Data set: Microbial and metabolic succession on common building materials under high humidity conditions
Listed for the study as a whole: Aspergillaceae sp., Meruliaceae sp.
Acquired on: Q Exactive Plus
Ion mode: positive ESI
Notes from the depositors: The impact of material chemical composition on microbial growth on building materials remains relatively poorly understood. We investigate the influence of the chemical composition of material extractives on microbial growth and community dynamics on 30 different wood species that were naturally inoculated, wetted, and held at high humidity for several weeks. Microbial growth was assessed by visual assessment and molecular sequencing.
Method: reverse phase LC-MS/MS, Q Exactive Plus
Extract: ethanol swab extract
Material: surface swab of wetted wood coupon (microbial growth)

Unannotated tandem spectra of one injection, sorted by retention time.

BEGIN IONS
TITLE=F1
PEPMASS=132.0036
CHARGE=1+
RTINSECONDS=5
72.9370 999
75.0260 34
78.9988 42
88.0042 61
90.9476 82
113.9636 735
115.9639 108
117.9594 47
127.9793 35
END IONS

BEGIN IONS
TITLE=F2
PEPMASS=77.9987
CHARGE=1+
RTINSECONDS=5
56.9649 70
58.6187 34
61.0108 346
62.0183 43
63.9978 999
END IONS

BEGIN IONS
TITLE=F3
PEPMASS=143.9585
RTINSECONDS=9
55.0544 39
61.0073 37
62.9292 69
70.0124 40
84.9596 999
85.9455 47
97.1013 45
102.0129 37
103.9555 428
104.0086 193
108.9613 40
113.9634 34
121.9661 149
122.0192 157
126.9716 68
END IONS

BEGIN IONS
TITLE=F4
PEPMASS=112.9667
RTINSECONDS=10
71.9400 36
72.9370 999
END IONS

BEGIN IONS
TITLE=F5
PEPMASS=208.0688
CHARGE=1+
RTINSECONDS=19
59.0494 171
73.0647 241
84.9596 999
113.9637 49
116.9630 52
125.9861 223
160.9891 67
END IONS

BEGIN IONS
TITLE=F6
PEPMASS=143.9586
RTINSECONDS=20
55.0544 39
61.0074 38
62.9291 71
70.0125 63
84.9374 34
84.9596 999
85.9452 53
97.1011 38
103.9555 482
104.0085 139
108.9615 38
113.9634 37
121.9661 155
122.0191 114
126.9722 57
END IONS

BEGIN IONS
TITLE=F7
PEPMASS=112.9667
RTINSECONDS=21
71.9400 32
72.9371 999
END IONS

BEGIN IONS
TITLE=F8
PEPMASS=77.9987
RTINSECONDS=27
56.9650 70
61.0107 255
62.0185 72
63.9979 999
65.4096 50
70.0735 40
70.3485 44
70.4074 55
END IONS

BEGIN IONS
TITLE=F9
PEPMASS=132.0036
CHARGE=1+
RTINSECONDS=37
72.9371 999
78.9988 68
79.9966 36
88.0042 89
89.0018 45
90.9476 82
113.9636 709
115.9640 163
117.9594 86
END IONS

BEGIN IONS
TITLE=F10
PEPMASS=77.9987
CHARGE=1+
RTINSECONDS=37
50.1748 43
53.1689 49
56.9649 259
61.0108 284
62.0183 55
63.9978 999
END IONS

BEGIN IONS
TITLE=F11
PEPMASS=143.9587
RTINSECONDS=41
55.0543 35
62.9292 55
70.0123 31
83.0852 41
84.9373 31
84.9596 999
85.9453 49
97.1012 49
102.0128 37
103.9555 292
104.0086 113
108.9612 40
121.9660 101
122.0192 97
126.9714 50
END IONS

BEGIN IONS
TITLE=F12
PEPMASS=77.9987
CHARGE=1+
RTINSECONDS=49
56.9649 248
57.5760 49
58.7469 43
61.0107 325
63.9978 999
64.0692 51
74.6990 46
END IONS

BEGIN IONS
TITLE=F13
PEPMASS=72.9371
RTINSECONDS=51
55.0544 999
58.2673 185
72.9371 997
END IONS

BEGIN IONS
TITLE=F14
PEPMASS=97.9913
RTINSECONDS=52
56.9650 999
68.9934 82
70.0125 65
70.9418 49
70.9804 48
71.9401 65
72.9371 966
77.9987 375
81.0698 64
82.9965 106
87.0040 294
90.9476 295
END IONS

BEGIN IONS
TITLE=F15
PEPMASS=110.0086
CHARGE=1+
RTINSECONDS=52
56.9651 826
61.0075 946
68.9936 96
70.0126 999
70.9805 58
72.9371 308
77.0204 64
77.9988 299
78.9989 122
79.0178 358
82.9964 53
86.0256 46
87.0041 215
88.0042 162
90.9477 73
97.9687 35
98.9613 44
END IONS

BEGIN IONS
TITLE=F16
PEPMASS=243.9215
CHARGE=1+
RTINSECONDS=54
64.0877 42
76.9861 44
76.9908 41
84.9597 685
98.9757 73
113.9637 54
116.0574 52
131.0384 92
157.0539 297
160.9491 68
160.9913 80
161.0123 296
174.9006 89
175.0645 373
175.0800 65
179.0012 202
184.8854 248
197.0131 64
202.8742 98
202.8954 286
202.9704 197
203.0591 999
203.0763 207
203.9209 100
218.9326 51
220.9074 65
220.9798 81
221.9315 210
END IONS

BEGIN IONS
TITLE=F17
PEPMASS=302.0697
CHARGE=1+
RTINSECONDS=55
80.0676 60
84.9596 999
167.0705 73
186.9224 133
190.9158 147
197.0846 66
198.8901 413
205.8423 64
206.8876 63
208.9271 81
214.9172 601
215.0951 96
216.8996 88
218.9100 635
218.9398 116
219.8969 824
220.9339 141
232.9251 70
233.8757 71
236.9209 328
237.9085 298
238.9454 93
END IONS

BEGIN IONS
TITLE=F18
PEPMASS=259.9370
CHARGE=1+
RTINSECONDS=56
84.9596 353
84.9960 55
129.0222 190
147.0327 200
173.0483 999
190.9447 75
191.0588 695
199.9411 235
200.9370 366
217.9516 189
218.9097 47
218.9487 264
219.0537 863
219.8978 147
END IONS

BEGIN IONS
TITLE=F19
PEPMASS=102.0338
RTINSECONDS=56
56.9650 999
60.9578 47
61.0074 319
70.0125 408
70.9804 48
79.0177 140
84.9596 564
END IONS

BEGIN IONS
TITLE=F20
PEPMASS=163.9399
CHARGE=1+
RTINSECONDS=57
55.9344 36
56.9424 49
56.9650 94
72.9370 87
74.9527 99
82.0136 742
83.0144 37
84.9596 999
85.9629 184
86.9557 186
86.9637 115
90.9476 77
99.9349 41
100.0242 182
100.9566 45
100.9909 124
101.9643 75
105.0332 91
113.9635 31
118.9425 137
119.9751 38
121.0646 42
123.0401 31
126.9895 53
145.0173 50
145.0341 58
146.9962 149
END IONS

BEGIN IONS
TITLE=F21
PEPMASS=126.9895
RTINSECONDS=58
56.9650 81
68.9822 190
82.0136 274
84.9596 999
86.9927 67
100.0243 32
110.0086 225
END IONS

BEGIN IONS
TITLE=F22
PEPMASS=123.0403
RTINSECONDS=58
56.9650 460
61.0075 980
68.9822 127
70.0126 999
77.0203 67
79.0178 307
82.0137 127
86.0256 36
86.9927 117
END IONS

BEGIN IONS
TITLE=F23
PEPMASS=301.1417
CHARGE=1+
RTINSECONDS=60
84.9597 711
88.9524 39
115.8644 32
125.9666 31
158.9280 65
162.9201 68
167.0709 42
186.9230 209
190.9154 218
190.9445 133
196.8905 64
197.0881 39
197.8925 66
198.8896 399
214.9172 986
215.0956 47
216.9012 56
216.9519 41
218.9102 999
218.9400 132
219.8966 261
232.9260 185
236.9201 151
242.8805 146
301.1394 136
END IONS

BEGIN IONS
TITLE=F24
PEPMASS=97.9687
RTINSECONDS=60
56.9650 999
61.0075 43
70.0125 49
72.9371 75
82.0287 452
90.9477 33
END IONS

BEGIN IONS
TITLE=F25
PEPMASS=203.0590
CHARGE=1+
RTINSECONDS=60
56.9651 80
78.9967 47
84.9596 999
85.0132 142
98.9609 60
98.9752 154
99.9691 184
100.9907 70
101.9497 114
114.9560 64
115.0066 156
117.9795 90
125.9862 128
129.0394 101
130.0076 131
131.0552 54
133.0167 75
143.9588 83
143.9964 52
144.1013 52
144.9924 85
145.0169 236
157.0708 112
161.0119 495
162.0151 50
162.9490 69
163.0275 72
175.0813 410
END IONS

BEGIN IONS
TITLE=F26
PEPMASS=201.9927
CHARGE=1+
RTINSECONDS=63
56.9649 88
78.9969 288
84.9596 856
97.9690 123
99.9688 65
101.9497 213
102.0129 127
113.9635 275
115.0065 295
125.9864 31
130.0078 999
133.0166 117
137.9639 131
141.9582 173
143.9582 53
148.0187 36
149.9922 89
155.9744 32
161.0119 905
162.9492 108
175.0812 112
179.0232 64
END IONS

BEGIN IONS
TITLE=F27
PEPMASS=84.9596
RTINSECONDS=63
56.9650 999
64.9362 66
65.9706 64
84.9596 800
END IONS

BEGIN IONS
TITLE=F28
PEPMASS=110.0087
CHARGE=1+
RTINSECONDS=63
56.9650 821
61.0075 759
70.0126 999
70.9803 41
72.9371 45
77.0204 46
79.0178 395
END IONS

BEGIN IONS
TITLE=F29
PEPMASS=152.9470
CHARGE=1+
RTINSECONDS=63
60.9866 74
69.9828 99
70.9419 71
70.9796 212
71.9402 167
71.9518 322
73.0648 118
78.9970 377
82.0137 76
83.0142 191
84.0113 424
84.9594 62
88.9523 94
88.9902 109
99.9348 95
102.0217 90
106.9919 174
110.0087 75
111.0094 407
111.9682 175
112.0061 999
112.9665 200
116.9852 91
117.9345 103
125.0593 81
129.0202 96
130.0166 238
135.9451 65
END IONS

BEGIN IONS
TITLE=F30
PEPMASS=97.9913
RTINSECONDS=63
55.0181 31
56.9650 298
71.0604 34
72.9370 37
82.0286 999
END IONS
